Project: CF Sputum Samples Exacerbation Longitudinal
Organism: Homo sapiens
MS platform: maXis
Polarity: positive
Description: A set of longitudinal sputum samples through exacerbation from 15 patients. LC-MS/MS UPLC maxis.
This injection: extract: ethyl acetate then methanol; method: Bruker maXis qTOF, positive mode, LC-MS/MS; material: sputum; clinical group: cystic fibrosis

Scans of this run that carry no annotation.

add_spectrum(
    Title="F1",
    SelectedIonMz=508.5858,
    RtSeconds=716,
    MZ=[508.5873, 393.1433, 211.1036, 298.9268, 200.9534, 371.1740, 269.3018, 174.9544, 256.2974, 505.1554],
    abundance=[100, 2, 2, 2, 2, 2, 2, 2, 2, 2]
)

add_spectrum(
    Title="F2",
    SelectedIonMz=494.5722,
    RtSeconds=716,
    MZ=[494.5709, 158.9688, 226.9532, 453.4937, 264.8946, 177.0931, 254.2847, 242.2937, 242.9168, 357.1558],
    abundance=[100, 9, 7, 7, 7, 7, 7, 7, 7, 7]
)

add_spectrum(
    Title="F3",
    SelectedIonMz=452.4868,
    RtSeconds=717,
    MZ=[452.4843, 228.2380, 435.2493, 226.9568, 186.1824, 162.9481, 206.9630, 298.3104, 200.2021, 256.2642],
    abundance=[100, 15, 9, 9, 8, 8, 8, 8, 7, 7]
)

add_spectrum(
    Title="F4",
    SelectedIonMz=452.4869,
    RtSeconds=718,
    MZ=[452.4870, 200.2190, 226.9575, 150.1247, 189.1378, 136.0105, 209.0785, 242.2875, 129.9883, 242.2504],
    abundance=[100, 10, 10, 10, 10, 10, 10, 10, 9, 9]
)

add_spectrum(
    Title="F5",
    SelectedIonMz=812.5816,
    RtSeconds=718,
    MZ=[150.1292, 608.8791, 472.9045, 430.9184, 226.9530, 648.5688, 537.8990, 265.9581, 566.8958, 746.5125],
    abundance=[100, 17, 16, 15, 13, 13, 13, 13, 12, 10]
)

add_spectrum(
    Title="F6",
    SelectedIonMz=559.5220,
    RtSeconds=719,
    MZ=[559.5208, 226.9565, 158.9668, 162.0145, 233.0984, 525.3112, 267.1213, 517.3908, 200.9533, 341.0544],
    abundance=[100, 12, 11, 7, 6, 6, 6, 6, 6, 5]
)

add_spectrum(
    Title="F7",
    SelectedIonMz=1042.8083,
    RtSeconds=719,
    MZ=[634.8866, 498.9020, 430.9178, 566.8967, 770.8643, 702.8693, 662.7800, 500.9550, 352.9021, 788.5464],
    abundance=[100, 79, 65, 55, 52, 50, 42, 42, 40, 35]
)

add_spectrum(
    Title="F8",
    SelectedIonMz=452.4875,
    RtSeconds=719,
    MZ=[452.4873, 339.0909, 220.1125, 200.1955, 228.2320, 226.9544, 265.9613, 317.2141, 284.3031, 381.2931],
    abundance=[100, 15, 14, 13, 12, 12, 12, 12, 12, 12]
)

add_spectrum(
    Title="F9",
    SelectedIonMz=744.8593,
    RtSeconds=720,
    MZ=[336.9281, 469.9242, 226.9558, 404.9218, 472.9026, 430.9203, 540.8919, 474.9478, 158.9653, 197.9697],
    abundance=[100, 96, 91, 70, 66, 46, 46, 40, 38, 33]
)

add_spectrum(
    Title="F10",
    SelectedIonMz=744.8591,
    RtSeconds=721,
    MZ=[226.9543, 474.9531, 430.9194, 404.9178, 265.9570, 336.9314, 472.9091, 270.9831, 469.9249, 405.9323],
    abundance=[100, 69, 69, 63, 55, 54, 47, 46, 45, 42]
)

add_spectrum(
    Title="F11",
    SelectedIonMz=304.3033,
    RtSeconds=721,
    MZ=[168.1357, 166.0237, 213.2401, 91.0543, 212.2409, 236.1284, 263.1548, 290.1924, 304.3005],
    abundance=[100, 88, 84, 81, 78, 77, 72, 69, 66]
)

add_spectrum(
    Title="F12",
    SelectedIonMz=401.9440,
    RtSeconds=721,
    MZ=[129.9892, 123.0560, 400.3221, 284.2830, 265.9841, 275.1003, 209.0757, 226.9501, 255.1233, 275.1631],
    abundance=[100, 22, 21, 21, 20, 17, 16, 16, 16, 16]
)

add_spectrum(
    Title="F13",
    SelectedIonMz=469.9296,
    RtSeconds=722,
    MZ=[129.9892, 226.9532, 197.9806, 130.9909, 200.9572, 230.0577, 158.9655, 221.9825, 251.0895, 467.3336],
    abundance=[100, 87, 64, 57, 54, 46, 39, 38, 38, 37]
)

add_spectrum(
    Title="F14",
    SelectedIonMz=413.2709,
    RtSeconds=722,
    MZ=[150.1305, 135.1068, 193.0803, 158.9663, 140.9603, 189.0174, 297.2938, 314.1906, 302.1519, 301.1357],
    abundance=[100, 57, 52, 43, 42, 41, 40, 39, 35, 21]
)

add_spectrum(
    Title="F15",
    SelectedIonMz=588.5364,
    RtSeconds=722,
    MZ=[588.5410, 366.9074, 226.9551, 214.9902, 231.0549, 136.1142, 200.9542, 162.0120, 315.1580, 230.9376],
    abundance=[100, 54, 53, 38, 32, 32, 31, 27, 27, 26]
)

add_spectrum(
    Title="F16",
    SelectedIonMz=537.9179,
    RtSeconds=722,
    MZ=[200.9543, 129.9876, 282.2854, 226.9514, 451.3053, 227.9585, 283.2839, 266.9879, 254.2901, 452.4814],
    abundance=[100, 82, 53, 33, 24, 23, 23, 22, 21, 21]
)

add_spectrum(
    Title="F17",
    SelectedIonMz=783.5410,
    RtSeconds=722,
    MZ=[226.9542, 647.5653, 378.9134, 184.0764, 648.5645, 310.9200, 309.9947, 242.9270, 404.9225, 122.0967],
    abundance=[100, 80, 45, 42, 41, 39, 34, 31, 29, 26]
)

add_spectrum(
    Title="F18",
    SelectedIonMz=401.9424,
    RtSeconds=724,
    MZ=[129.9908, 399.2636, 399.3153, 211.1325, 123.0427, 197.9809, 158.9641, 228.9181, 130.9909, 136.1172],
    abundance=[100, 87, 78, 74, 64, 62, 57, 57, 51, 50]
)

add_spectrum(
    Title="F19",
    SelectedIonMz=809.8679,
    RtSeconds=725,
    MZ=[150.1284, 226.9536, 336.9311, 265.9617, 404.9266, 401.9388, 362.9233, 424.8860, 430.9084, 749.4918],
    abundance=[100, 39, 33, 23, 20, 20, 15, 15, 15, 15]
)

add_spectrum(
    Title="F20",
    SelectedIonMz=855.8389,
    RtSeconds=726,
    MZ=[226.9538, 362.9331, 430.9195, 447.9062, 498.9261, 514.8917, 184.0723, 623.7862, 772.5500, 336.9306],
    abundance=[100, 75, 70, 70, 49, 49, 39, 38, 37, 36]
)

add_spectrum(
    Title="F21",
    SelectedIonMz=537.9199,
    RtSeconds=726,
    MZ=[200.9528, 129.9890, 226.9570, 265.9632, 158.9704, 279.1389, 292.9756, 255.2886, 493.5571, 497.3224],
    abundance=[100, 38, 33, 30, 26, 16, 16, 16, 16, 14]
)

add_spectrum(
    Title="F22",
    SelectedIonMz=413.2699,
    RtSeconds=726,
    MZ=[150.1284, 135.1021, 223.1345, 301.1419, 255.1201, 236.0520, 371.1713, 386.3932, 385.0954],
    abundance=[100, 37, 36, 36, 31, 21, 21, 13, 4]
)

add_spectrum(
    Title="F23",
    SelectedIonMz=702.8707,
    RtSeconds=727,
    MZ=[226.9540, 362.9288, 158.9655, 294.9434, 430.9222, 339.2907, 227.9608, 178.9199, 364.9287, 265.9695],
    abundance=[100, 46, 17, 14, 11, 10, 7, 6, 5, 5]
)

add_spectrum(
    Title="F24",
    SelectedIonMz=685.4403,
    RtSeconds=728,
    MZ=[685.4388, 226.9526, 683.4263, 158.9648, 426.3847, 469.9358, 301.1253, 135.0027, 404.9184, 453.1293],
    abundance=[100, 43, 39, 32, 32, 30, 28, 26, 25, 25]
)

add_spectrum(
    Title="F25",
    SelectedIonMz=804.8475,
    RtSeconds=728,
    MZ=[226.9552, 158.9622, 294.9445, 362.9318, 435.1165, 598.8784, 705.8398, 511.9008, 128.9557, 424.1808],
    abundance=[100, 42, 32, 30, 28, 27, 27, 26, 25, 24]
)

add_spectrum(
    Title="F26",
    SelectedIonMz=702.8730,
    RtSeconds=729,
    MZ=[226.9539, 362.9312, 294.9410, 430.9167, 158.9660, 339.3009, 227.9571, 184.0719, 420.8917, 363.1142],
    abundance=[100, 42, 19, 14, 13, 10, 9, 9, 7, 5]
)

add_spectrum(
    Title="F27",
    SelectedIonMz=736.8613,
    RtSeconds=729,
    MZ=[226.9528, 381.2966, 243.9446, 158.9670, 362.9225, 294.9423, 430.9230, 321.8816, 170.0793, 271.9832],
    abundance=[100, 37, 28, 28, 26, 25, 19, 19, 17, 17]
)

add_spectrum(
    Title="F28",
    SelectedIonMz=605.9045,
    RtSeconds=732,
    MZ=[200.9529, 265.9640, 158.9674, 226.9533, 282.3226, 520.5950, 336.9215, 271.1240, 135.0042, 331.9713],
    abundance=[100, 55, 50, 40, 37, 33, 29, 22, 22, 22]
)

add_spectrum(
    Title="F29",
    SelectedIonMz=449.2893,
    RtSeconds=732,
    MZ=[158.9647, 447.3015, 90.9778, 226.9560, 135.0027, 381.2970, 349.2142, 176.0723, 265.9678, 385.1931],
    abundance=[100, 63, 60, 54, 46, 45, 41, 36, 34, 32]
)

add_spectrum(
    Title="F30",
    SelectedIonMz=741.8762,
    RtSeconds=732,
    MZ=[336.9296, 265.9641, 226.9547, 200.9561, 362.9312, 472.9022, 158.9680, 404.9258, 135.0050, 268.9641],
    abundance=[100, 75, 61, 59, 48, 41, 35, 35, 35, 34]
)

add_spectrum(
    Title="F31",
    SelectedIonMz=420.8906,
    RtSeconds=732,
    MZ=[158.9626, 216.9233, 226.9525, 109.0639, 150.9819, 219.0980, 218.9200, 419.2739, 353.0554, 135.0039],
    abundance=[100, 57, 52, 42, 41, 39, 38, 38, 36, 34]
)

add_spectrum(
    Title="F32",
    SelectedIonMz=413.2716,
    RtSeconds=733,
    MZ=[140.9605, 320.1629, 162.9379, 223.0988, 413.2750, 211.0371, 325.2898, 185.8920, 222.0804, 411.3554],
    abundance=[100, 54, 48, 47, 46, 44, 44, 40, 40, 40]
)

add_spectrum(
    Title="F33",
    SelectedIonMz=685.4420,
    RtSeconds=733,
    MZ=[685.4443, 226.9527, 265.9646, 472.9087, 230.9309, 216.9323, 298.9260, 598.8413, 362.9322, 270.9850],
    abundance=[100, 55, 40, 37, 35, 34, 29, 27, 26, 24]
)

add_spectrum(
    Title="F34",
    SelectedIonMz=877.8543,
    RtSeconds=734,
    MZ=[226.9533, 362.9294, 469.9315, 472.9166, 498.9188, 294.9456, 401.9356, 336.9220, 605.9028, 270.9831],
    abundance=[100, 86, 66, 55, 39, 36, 35, 28, 25, 24]
)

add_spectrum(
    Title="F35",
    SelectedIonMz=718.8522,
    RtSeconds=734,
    MZ=[158.9697, 226.9545, 336.9369, 184.0793, 242.9265, 362.9301, 200.9688, 239.9666, 243.9436, 309.9944],
    abundance=[100, 100, 83, 77, 77, 76, 70, 70, 67, 66]
)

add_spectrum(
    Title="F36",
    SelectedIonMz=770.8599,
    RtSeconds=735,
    MZ=[226.9540, 362.9295, 430.9196, 294.9391, 184.0723, 158.9633, 228.9572, 498.9108, 381.3009, 324.9309],
    abundance=[100, 59, 37, 18, 13, 12, 12, 10, 10, 8]
)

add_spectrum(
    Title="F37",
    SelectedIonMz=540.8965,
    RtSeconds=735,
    MZ=[200.9533, 158.9677, 129.9891, 135.0036, 296.3475, 315.9110, 538.3686, 270.9766, 336.9285, 184.9543],
    abundance=[100, 36, 21, 21, 21, 19, 15, 15, 15, 14]
)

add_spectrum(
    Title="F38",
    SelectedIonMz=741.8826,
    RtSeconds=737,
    MZ=[226.9522, 404.9227, 265.9642, 336.9332, 158.9663, 200.9530, 184.0737, 472.9060, 294.9376, 520.8960],
    abundance=[100, 58, 56, 48, 47, 47, 34, 24, 21, 20]
)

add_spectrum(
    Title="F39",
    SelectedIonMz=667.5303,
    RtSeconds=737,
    MZ=[226.9553, 667.5337, 430.9164, 218.9183, 362.9295, 158.9685, 265.9624, 191.0695, 270.9816, 200.9516],
    abundance=[100, 80, 35, 32, 31, 29, 27, 21, 20, 20]
)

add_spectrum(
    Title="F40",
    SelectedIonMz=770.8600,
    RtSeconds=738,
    MZ=[226.9525, 362.9291, 430.9189, 158.9621, 294.9425, 227.9640, 431.9206, 767.5740, 689.9099, 708.4860],
    abundance=[100, 60, 45, 16, 14, 11, 8, 6, 6, 5]
)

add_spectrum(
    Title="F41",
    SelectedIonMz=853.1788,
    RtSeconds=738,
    MZ=[853.1802, 226.9557, 362.9302, 514.8905, 850.5806, 158.9660, 243.9477, 624.8354, 375.9337, 151.1360],
    abundance=[100, 57, 33, 29, 27, 26, 23, 22, 22, 20]
)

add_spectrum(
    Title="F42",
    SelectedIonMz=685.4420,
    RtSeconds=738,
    MZ=[685.4395, 226.9527, 200.9519, 265.9703, 362.9322, 132.9823, 682.5641, 352.9021, 683.4362, 607.7756],
    abundance=[100, 33, 22, 15, 14, 14, 14, 13, 13, 12]
)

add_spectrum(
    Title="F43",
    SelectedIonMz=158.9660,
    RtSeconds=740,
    MZ=[146.0861, 145.0758, 104.0494, 134.1001, 155.0636, 114.0454, 144.0809, 93.0453, 146.9618],
    abundance=[100, 58, 51, 47, 40, 35, 30, 19, 19]
)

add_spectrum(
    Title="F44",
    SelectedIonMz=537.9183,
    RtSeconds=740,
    MZ=[200.9559, 129.9893, 265.9640, 230.9309, 226.9541, 298.9235, 227.9555, 158.9681, 196.0200, 366.9088],
    abundance=[100, 82, 41, 33, 30, 28, 26, 25, 24, 24]
)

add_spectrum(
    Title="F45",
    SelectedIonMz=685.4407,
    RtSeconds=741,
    MZ=[685.4409, 226.9536, 158.9624, 362.9360, 430.9277, 461.8984, 321.1393, 354.9126, 472.9060, 347.0827],
    abundance=[100, 56, 40, 34, 24, 22, 22, 22, 22, 21]
)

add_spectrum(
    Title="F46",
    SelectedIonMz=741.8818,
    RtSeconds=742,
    MZ=[226.9565, 404.9219, 265.9644, 336.9309, 158.9669, 200.9486, 701.4422, 184.0732, 401.9426, 163.0040],
    abundance=[100, 74, 70, 65, 53, 44, 29, 27, 23, 22]
)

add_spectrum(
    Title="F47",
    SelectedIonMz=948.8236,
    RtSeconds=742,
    MZ=[226.9539, 336.9337, 540.8959, 430.9149, 608.8751, 404.9221, 265.9646, 474.9529, 141.0511, 608.9320],
    abundance=[100, 74, 56, 53, 48, 45, 42, 40, 39, 35]
)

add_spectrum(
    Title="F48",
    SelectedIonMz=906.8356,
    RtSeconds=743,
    MZ=[430.9193, 498.9111, 362.9325, 226.9525, 566.8931, 294.9418, 674.8027, 364.9455, 723.8137, 150.1272],
    abundance=[100, 48, 44, 32, 27, 26, 11, 10, 10, 10]
)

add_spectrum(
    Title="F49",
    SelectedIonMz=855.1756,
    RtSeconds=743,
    MZ=[226.9545, 362.9329, 853.1780, 446.8885, 855.1645, 311.9300, 377.9765, 582.8823, 855.1737, 378.9060],
    abundance=[100, 54, 43, 31, 31, 24, 22, 22, 20, 20]
)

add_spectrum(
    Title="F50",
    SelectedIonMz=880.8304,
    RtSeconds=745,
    MZ=[226.9549, 404.9102, 265.9633, 472.9070, 540.9000, 336.9220, 150.1262, 422.3546, 746.5110, 582.8809],
    abundance=[100, 92, 45, 45, 45, 38, 37, 35, 33, 32]
)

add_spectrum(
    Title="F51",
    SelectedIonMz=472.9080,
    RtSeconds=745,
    MZ=[135.0028, 200.9557, 266.9619, 158.9638, 129.9873, 130.9954, 323.1432, 174.9570, 132.9892, 265.1052],
    abundance=[100, 51, 28, 25, 25, 24, 24, 22, 22, 21]
)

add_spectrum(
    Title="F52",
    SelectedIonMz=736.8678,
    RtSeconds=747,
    MZ=[226.9556, 498.8984, 633.7670, 465.2313, 634.9024, 447.9124, 137.0546, 530.0200, 260.9576, 430.9244],
    abundance=[100, 29, 29, 29, 27, 27, 26, 25, 25, 25]
)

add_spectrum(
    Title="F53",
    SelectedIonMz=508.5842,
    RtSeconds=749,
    MZ=[508.5857, 395.8946, 311.1642, 223.1018, 464.4683, 158.9633, 316.9022, 254.2562, 286.2965, 397.4126],
    abundance=[100, 5, 5, 4, 4, 4, 3, 3, 3, 3]
)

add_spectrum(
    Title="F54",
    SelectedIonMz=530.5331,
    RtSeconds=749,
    MZ=[530.5314, 226.9565, 158.9638, 277.1839, 340.9037, 237.0192, 496.3243, 216.9293, 129.9928, 327.2238],
    abundance=[100, 67, 31, 29, 28, 27, 27, 26, 25, 25]
)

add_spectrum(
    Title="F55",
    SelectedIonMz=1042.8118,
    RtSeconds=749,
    MZ=[226.9543, 566.8979, 498.9200, 770.8648, 498.8806, 634.8862, 702.8723, 923.7614, 978.7784, 294.9398],
    abundance=[100, 66, 62, 49, 40, 35, 32, 29, 27, 26]
)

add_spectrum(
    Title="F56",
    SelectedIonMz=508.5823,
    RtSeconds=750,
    MZ=[508.5838, 226.9525, 256.2688, 337.9375, 257.2775, 506.3459, 102.0916, 282.2699, 153.0504, 158.9693],
    abundance=[100, 8, 6, 5, 5, 5, 5, 5, 5, 5]
)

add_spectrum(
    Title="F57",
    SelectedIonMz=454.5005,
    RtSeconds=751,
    MZ=[454.4959, 385.2634, 156.1435, 258.3024, 254.2838, 389.2660, 169.0298, 198.2189, 301.1461, 135.0004],
    abundance=[100, 43, 37, 37, 34, 33, 32, 31, 31, 30]
)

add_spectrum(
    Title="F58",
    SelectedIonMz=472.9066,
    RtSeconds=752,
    MZ=[200.9561, 348.9242, 227.1239, 226.9410, 329.1599, 270.9733, 158.9663, 427.2932, 211.0978, 470.3371],
    abundance=[100, 58, 56, 50, 50, 49, 48, 46, 39, 39]
)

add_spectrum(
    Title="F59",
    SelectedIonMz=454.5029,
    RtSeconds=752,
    MZ=[454.5049, 198.2190, 436.4944, 230.2509, 372.1693, 301.1551, 232.9282, 185.2170, 204.1895, 258.2800],
    abundance=[100, 28, 26, 25, 21, 21, 19, 19, 18, 16]
)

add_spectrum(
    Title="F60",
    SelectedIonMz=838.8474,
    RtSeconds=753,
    MZ=[430.9183, 226.9532, 362.9305, 498.9090, 294.9412, 566.8915, 227.9577, 432.9190, 363.9304, 568.8877],
    abundance=[100, 63, 43, 29, 24, 16, 13, 12, 10, 10]
)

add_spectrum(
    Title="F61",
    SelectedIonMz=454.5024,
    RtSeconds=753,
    MZ=[454.5059, 436.4840, 282.3211, 212.2473, 230.2591, 369.2647, 226.9500, 123.0383, 181.0800, 150.1290],
    abundance=[100, 23, 22, 20, 20, 15, 15, 14, 14, 13]
)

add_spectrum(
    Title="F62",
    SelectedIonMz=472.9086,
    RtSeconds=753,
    MZ=[200.9587, 135.0035, 471.3333, 162.9427, 129.9896, 377.2236, 158.9613, 279.2021, 140.9637, 198.9959],
    abundance=[100, 88, 45, 27, 26, 24, 24, 21, 20, 20]
)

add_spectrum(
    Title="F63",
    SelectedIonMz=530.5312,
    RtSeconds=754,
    MZ=[530.5311, 226.9537, 158.9634, 123.9362, 489.4934, 246.9597, 459.3058, 129.9906, 473.3949, 245.1459],
    abundance=[100, 51, 21, 17, 17, 17, 17, 16, 15, 15]
)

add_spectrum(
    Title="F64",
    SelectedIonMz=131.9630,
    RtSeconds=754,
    MZ=[66.1757, 121.0858, 116.0669],
    abundance=[100, 24, 14]
)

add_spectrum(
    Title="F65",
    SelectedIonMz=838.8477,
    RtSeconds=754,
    MZ=[430.9169, 362.9262, 226.9525, 294.9426, 498.9003, 431.9212, 566.8956, 279.9874, 616.3081, 292.9552],
    abundance=[100, 69, 44, 23, 17, 11, 9, 8, 6, 6]
)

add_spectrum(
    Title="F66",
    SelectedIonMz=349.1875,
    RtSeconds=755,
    MZ=[349.1878, 347.2014, 223.1137, 137.1175, 332.2180, 347.2385, 223.1345, 234.2301],
    abundance=[100, 39, 28, 27, 26, 22, 22, 21]
)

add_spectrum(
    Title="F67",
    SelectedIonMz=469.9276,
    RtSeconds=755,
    MZ=[129.9895, 200.9558, 158.9662, 467.5115, 226.9541, 271.2715, 132.9859, 197.9753, 256.0683, 265.9581],
    abundance=[100, 78, 51, 35, 34, 33, 33, 30, 30, 29]
)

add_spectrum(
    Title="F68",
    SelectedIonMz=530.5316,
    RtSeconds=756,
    MZ=[530.5291, 226.9531, 158.9677, 359.2261, 197.9837, 488.4918, 260.9833, 135.0975, 268.3098, 190.9265],
    abundance=[100, 56, 40, 28, 28, 26, 24, 24, 24, 23]
)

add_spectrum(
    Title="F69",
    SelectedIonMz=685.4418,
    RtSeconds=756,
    MZ=[685.4429, 226.9529, 417.9286, 434.8910, 132.9892, 174.9465, 135.0086, 307.9498, 617.5209, 274.9353],
    abundance=[100, 100, 48, 34, 33, 33, 31, 30, 30, 28]
)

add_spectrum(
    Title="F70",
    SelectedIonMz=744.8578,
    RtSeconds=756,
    MZ=[226.9529, 472.9056, 404.9185, 336.9273, 469.9316, 540.8947, 401.9422, 362.9310, 608.8820, 406.9584],
    abundance=[100, 87, 61, 58, 53, 49, 48, 47, 45, 43]
)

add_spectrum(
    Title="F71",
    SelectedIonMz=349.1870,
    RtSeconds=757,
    MZ=[349.1862, 140.9684, 232.0543, 150.1272, 156.9827, 175.0412, 305.1934, 333.1581, 344.3186, 347.2533],
    abundance=[100, 21, 15, 15, 14, 13, 12, 11, 8, 6]
)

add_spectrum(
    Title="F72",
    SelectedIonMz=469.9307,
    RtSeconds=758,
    MZ=[129.9890, 200.9548, 265.9685, 158.9638, 209.0785, 243.2488, 243.9384, 258.2704, 352.9469, 268.9655],
    abundance=[100, 62, 32, 18, 17, 15, 14, 14, 14, 13]
)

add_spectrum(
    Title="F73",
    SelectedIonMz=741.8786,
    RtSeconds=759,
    MZ=[226.9527, 336.9334, 265.9668, 200.9537, 362.9308, 268.9341, 184.0774, 270.9864, 739.6572, 294.9423],
    abundance=[100, 80, 66, 53, 50, 46, 45, 36, 31, 27]
)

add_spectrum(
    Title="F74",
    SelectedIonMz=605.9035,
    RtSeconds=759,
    MZ=[200.9537, 265.9663, 227.9585, 129.9892, 226.9543, 604.3851, 158.9681, 336.9291, 262.8676, 176.9819],
    abundance=[100, 68, 33, 32, 29, 28, 26, 23, 21, 21]
)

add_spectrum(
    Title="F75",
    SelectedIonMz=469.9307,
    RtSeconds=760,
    MZ=[129.9888, 200.9566, 197.9722, 226.9569, 198.9678, 313.1332, 267.1213, 227.1539, 175.0281, 169.0531],
    abundance=[100, 72, 64, 57, 44, 43, 41, 38, 36, 34]
)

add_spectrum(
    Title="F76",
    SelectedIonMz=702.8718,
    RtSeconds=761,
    MZ=[226.9547, 362.9306, 294.9445, 158.9651, 430.9193, 339.2872, 359.1280, 313.2801, 295.9414, 361.8903],
    abundance=[100, 38, 17, 14, 11, 5, 4, 3, 3, 3]
)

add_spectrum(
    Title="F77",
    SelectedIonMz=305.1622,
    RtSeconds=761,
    MZ=[305.1601, 212.2417, 91.0539, 193.0277, 213.2386, 263.1387, 275.1532, 276.2437, 212.8334, 276.1808],
    abundance=[100, 37, 22, 17, 15, 12, 12, 8, 5, 4]
)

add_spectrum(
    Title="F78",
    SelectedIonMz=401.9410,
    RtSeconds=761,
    MZ=[129.9886, 158.9602, 130.0246, 142.9460, 197.9697, 109.1013, 136.1139, 165.0865, 226.9650, 283.2685],
    abundance=[100, 29, 28, 27, 23, 23, 23, 21, 20, 20]
)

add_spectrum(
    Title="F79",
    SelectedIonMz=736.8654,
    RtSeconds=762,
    MZ=[226.9523, 158.9650, 430.9163, 294.9404, 362.9386, 498.9017, 270.9813, 575.1612, 381.3320, 136.1149],
    abundance=[100, 54, 40, 37, 32, 27, 24, 23, 21, 20]
)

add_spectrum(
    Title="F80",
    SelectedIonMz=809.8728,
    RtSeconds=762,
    MZ=[150.1294, 226.9523, 401.9380, 265.9651, 363.9414, 472.9146, 200.9558, 336.9308, 469.9359, 556.8777],
    abundance=[100, 36, 32, 31, 22, 21, 20, 20, 19, 18]
)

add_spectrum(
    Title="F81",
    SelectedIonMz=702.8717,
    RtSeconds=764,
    MZ=[226.9531, 362.9315, 294.9423, 158.9676, 227.9609, 430.9185, 498.9081, 364.9368, 502.8723, 184.0717],
    abundance=[100, 21, 17, 12, 10, 8, 8, 5, 4, 4]
)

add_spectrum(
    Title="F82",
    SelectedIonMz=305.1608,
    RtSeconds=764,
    MZ=[305.1591, 212.2366, 156.0913, 91.0556, 289.1592, 194.1159, 291.1492],
    abundance=[100, 80, 34, 32, 27, 25, 21]
)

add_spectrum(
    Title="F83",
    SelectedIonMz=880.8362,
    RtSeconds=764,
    MZ=[741.4119, 540.8981, 605.9074, 226.9509, 537.9091, 676.8915, 362.9285, 566.8934, 469.9271, 702.8653],
    abundance=[100, 91, 91, 73, 66, 66, 61, 58, 56, 54]
)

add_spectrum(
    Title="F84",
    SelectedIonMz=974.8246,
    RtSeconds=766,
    MZ=[430.9174, 566.8978, 362.9330, 634.8779, 226.9548, 498.9116, 630.6247, 630.6193, 567.8802, 282.2833],
    abundance=[100, 64, 52, 42, 39, 38, 31, 29, 18, 16]
)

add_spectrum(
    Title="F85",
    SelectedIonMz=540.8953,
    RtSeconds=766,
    MZ=[200.9565, 158.9670, 135.0060, 129.9871, 197.9733, 130.0064, 226.9596, 270.9798, 265.9617, 452.2909],
    abundance=[100, 30, 26, 24, 19, 14, 13, 13, 12, 11]
)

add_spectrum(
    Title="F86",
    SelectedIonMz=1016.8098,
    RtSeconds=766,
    MZ=[226.9520, 608.8868, 430.9171, 469.9227, 540.8928, 809.1334, 676.8565, 741.9021, 567.0048, 786.5804],
    abundance=[100, 85, 72, 65, 54, 53, 50, 47, 47, 47]
)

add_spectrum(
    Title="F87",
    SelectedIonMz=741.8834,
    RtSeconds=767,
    MZ=[226.9551, 336.9293, 184.0762, 200.9532, 265.9654, 404.9229, 158.9622, 333.9489, 381.3000, 430.9174],
    abundance=[100, 77, 65, 56, 51, 48, 42, 36, 35, 31]
)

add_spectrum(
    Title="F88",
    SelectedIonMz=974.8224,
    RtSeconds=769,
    MZ=[430.9184, 634.8814, 566.8901, 498.9007, 226.9533, 362.9253, 631.6312, 567.8896, 294.9479, 630.6210],
    abundance=[100, 81, 64, 60, 58, 52, 27, 23, 21, 19]
)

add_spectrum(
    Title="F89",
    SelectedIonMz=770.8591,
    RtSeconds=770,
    MZ=[226.9543, 362.9312, 430.9208, 294.9429, 158.9675, 184.0757, 769.3450, 362.9890, 768.3793, 183.0942],
    abundance=[100, 42, 41, 29, 17, 16, 7, 6, 6, 6]
)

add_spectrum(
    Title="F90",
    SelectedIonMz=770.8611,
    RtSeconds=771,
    MZ=[226.9548, 362.9303, 430.9166, 158.9659, 294.9424, 498.9097, 184.0763, 363.9337, 270.9766, 195.0071],
    abundance=[100, 55, 18, 16, 14, 11, 10, 7, 7, 7]
)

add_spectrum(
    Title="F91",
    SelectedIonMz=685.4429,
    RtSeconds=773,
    MZ=[226.9512, 685.4471, 150.1256, 683.4387, 197.9781, 227.9525, 294.9513, 135.0004, 617.5115, 329.2718],
    abundance=[100, 68, 59, 46, 38, 35, 34, 27, 27, 25]
)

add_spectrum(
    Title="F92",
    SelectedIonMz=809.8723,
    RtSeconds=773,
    MZ=[150.1282, 226.9566, 265.9675, 469.9265, 404.9179, 264.2744, 402.9505, 336.9321, 124.9976, 540.9045],
    abundance=[100, 84, 37, 23, 23, 22, 21, 20, 19, 17]
)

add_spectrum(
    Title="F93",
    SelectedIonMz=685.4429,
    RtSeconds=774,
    MZ=[226.9571, 685.4442, 158.9663, 434.8896, 200.9498, 617.5118, 378.9146, 683.4174, 497.8640, 150.1300],
    abundance=[100, 60, 50, 45, 42, 40, 39, 36, 34, 33]
)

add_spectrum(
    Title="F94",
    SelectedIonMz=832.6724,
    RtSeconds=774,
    MZ=[832.6713, 226.9504, 431.9146, 352.9040, 362.9298, 158.9631, 185.0789, 265.9660, 767.5617, 828.6444],
    abundance=[100, 66, 50, 47, 46, 39, 38, 37, 33, 33]
)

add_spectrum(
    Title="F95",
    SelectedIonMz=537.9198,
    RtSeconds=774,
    MZ=[200.9557, 226.9564, 129.9897, 265.9744, 158.9678, 197.9804, 268.2979, 352.9095, 427.0959, 237.1111],
    abundance=[100, 46, 36, 34, 30, 22, 19, 18, 18, 17]
)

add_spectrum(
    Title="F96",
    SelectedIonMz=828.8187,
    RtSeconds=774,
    MZ=[226.9561, 352.8944, 158.9630, 362.9284, 430.9225, 265.9652, 488.8841, 354.9088, 360.8877, 468.9009],
    abundance=[100, 46, 35, 32, 30, 28, 28, 26, 25, 25]
)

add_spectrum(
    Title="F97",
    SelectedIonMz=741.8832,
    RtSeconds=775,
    MZ=[226.9539, 265.9630, 336.9306, 200.9521, 129.9899, 242.9323, 184.0743, 158.9663, 404.9167, 227.9555],
    abundance=[100, 80, 75, 68, 35, 30, 27, 27, 23, 22]
)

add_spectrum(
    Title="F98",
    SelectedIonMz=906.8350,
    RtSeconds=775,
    MZ=[430.9163, 362.9308, 498.9062, 226.9554, 566.8949, 158.9655, 489.9030, 705.8187, 197.9865, 647.8022],
    abundance=[100, 64, 42, 39, 38, 17, 13, 11, 11, 11]
)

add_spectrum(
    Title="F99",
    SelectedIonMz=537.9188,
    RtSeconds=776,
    MZ=[129.9883, 200.9542, 226.9527, 265.9670, 201.9575, 158.9664, 282.3216, 130.9909, 203.0847, 492.5363],
    abundance=[100, 57, 49, 29, 22, 18, 17, 17, 17, 17]
)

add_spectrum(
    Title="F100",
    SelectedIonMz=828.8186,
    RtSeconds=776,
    MZ=[226.9541, 362.9307, 488.8745, 352.9074, 420.8917, 242.9323, 557.9942, 200.9559, 137.0103, 168.0299],
    abundance=[100, 85, 71, 69, 33, 32, 32, 31, 30, 30]
)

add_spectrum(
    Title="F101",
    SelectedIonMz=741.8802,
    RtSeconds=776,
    MZ=[336.9294, 226.9525, 200.9542, 404.9231, 266.9652, 158.9643, 184.0764, 362.9310, 268.9459, 193.0471],
    abundance=[100, 91, 62, 46, 45, 41, 40, 34, 27, 24]
)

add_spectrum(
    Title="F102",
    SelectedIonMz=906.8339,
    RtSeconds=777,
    MZ=[430.9196, 362.9300, 226.9532, 498.9136, 566.8931, 352.8983, 634.8773, 837.6057, 702.8743, 240.1979],
    abundance=[100, 87, 67, 45, 30, 21, 17, 16, 16, 14]
)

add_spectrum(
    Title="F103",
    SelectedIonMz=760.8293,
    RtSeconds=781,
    MZ=[226.9545, 352.8978, 184.0771, 336.9315, 474.9711, 362.9298, 378.9379, 286.9097, 158.9652, 216.9363],
    abundance=[100, 90, 48, 44, 44, 35, 34, 32, 31, 31]
)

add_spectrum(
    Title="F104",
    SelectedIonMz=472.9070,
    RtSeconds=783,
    MZ=[200.9560, 226.9500, 330.9061, 470.3242, 158.9626, 471.3648, 204.0444, 123.0405, 174.9491, 230.1090],
    abundance=[100, 73, 52, 51, 50, 47, 45, 44, 42, 42]
)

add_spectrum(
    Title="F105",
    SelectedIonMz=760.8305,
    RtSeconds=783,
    MZ=[226.9530, 158.9679, 430.9180, 352.9035, 294.9397, 488.8844, 145.9671, 310.9290, 184.0757, 228.9211],
    abundance=[100, 37, 35, 34, 24, 20, 17, 17, 16, 16]
)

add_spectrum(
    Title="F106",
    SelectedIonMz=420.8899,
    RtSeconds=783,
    MZ=[216.9293, 158.9652, 419.2845, 419.2234, 150.9452, 150.1296, 217.0818, 230.9370, 222.9265, 146.9763],
    abundance=[100, 96, 88, 54, 44, 42, 42, 38, 35, 33]
)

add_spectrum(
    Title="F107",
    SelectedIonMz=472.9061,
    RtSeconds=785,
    MZ=[200.9539, 158.9707, 135.0040, 441.2655, 244.9839, 140.9613, 252.9631, 240.9171, 352.8722, 434.2700],
    abundance=[100, 68, 36, 27, 27, 26, 23, 21, 21, 21]
)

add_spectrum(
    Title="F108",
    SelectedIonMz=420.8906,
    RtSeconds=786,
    MZ=[226.9496, 216.9243, 419.2809, 158.9677, 354.3038, 353.2627, 311.1151, 218.1152, 308.9048, 150.1345],
    abundance=[100, 97, 54, 49, 45, 33, 32, 32, 30, 30]
)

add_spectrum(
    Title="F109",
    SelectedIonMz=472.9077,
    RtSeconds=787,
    MZ=[200.9522, 135.0056, 158.9703, 174.9563, 402.6869, 406.2291, 330.8969, 372.1846, 197.9753, 107.9692],
    abundance=[100, 43, 33, 18, 18, 16, 15, 15, 14, 14]
)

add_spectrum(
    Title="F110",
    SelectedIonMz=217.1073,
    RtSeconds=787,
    MZ=[160.1126, 109.0847, 146.0945, 188.1483, 200.1358, 202.1668, 161.9841, 161.1114, 135.0998],
    abundance=[100, 61, 52, 51, 44, 43, 41, 37, 29]
)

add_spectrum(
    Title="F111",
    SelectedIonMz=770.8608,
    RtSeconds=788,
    MZ=[226.9545, 362.9307, 430.9194, 294.9438, 184.0744, 363.9286, 498.9079, 227.9544, 566.8986, 158.9660],
    abundance=[100, 54, 42, 13, 11, 11, 8, 8, 7, 7]
)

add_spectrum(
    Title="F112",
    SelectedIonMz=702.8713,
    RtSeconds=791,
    MZ=[226.9535, 362.9308, 430.9206, 184.0764, 158.9662, 294.9432, 227.9627, 364.2616, 498.9017, 363.9357],
    abundance=[100, 34, 14, 11, 9, 9, 7, 4, 3, 3]
)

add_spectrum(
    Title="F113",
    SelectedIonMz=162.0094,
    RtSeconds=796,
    MZ=[134.0958, 149.1203, 134.9412, 135.1044, 154.9917, 118.0652, 138.9671, 97.9932, 140.0343, 116.9330],
    abundance=[100, 85, 82, 69, 50, 48, 47, 43, 43, 41]
)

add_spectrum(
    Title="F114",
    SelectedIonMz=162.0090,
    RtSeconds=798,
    MZ=[134.0979, 135.1060, 148.1173, 149.1173, 116.9692, 133.0328, 133.0925, 158.9704, 142.0243, 116.9176],
    abundance=[100, 64, 56, 53, 49, 47, 43, 43, 42, 41]
)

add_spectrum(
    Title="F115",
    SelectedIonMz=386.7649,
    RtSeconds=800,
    MZ=[313.2094, 331.2235, 320.8969, 295.1932, 214.9210, 232.9300, 361.3907, 332.2219, 331.9279, 315.2110],
    abundance=[100, 95, 82, 71, 65, 64, 64, 62, 61, 54]
)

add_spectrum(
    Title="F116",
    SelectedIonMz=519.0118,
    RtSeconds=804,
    MZ=[498.4972, 451.4995, 433.4824, 424.4878, 392.2756, 410.2260, 499.5040, 366.8784, 434.8550, 220.9489],
    abundance=[100, 87, 86, 67, 67, 61, 60, 58, 58, 57]
)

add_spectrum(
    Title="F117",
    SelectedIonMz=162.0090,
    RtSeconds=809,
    MZ=[135.1028, 134.0984, 133.9895, 97.9912, 120.9557, 119.0186, 112.9245, 145.0812, 134.9438, 104.9487],
    abundance=[100, 85, 71, 63, 63, 50, 49, 48, 46, 44]
)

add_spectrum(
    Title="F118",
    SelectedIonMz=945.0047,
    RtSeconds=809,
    MZ=[937.8113, 754.8245, 944.9938, 848.5793, 788.7421, 875.7043, 912.6230, 290.1008, 857.6591, 660.2616],
    abundance=[100, 94, 86, 74, 58, 56, 56, 54, 54, 53]
)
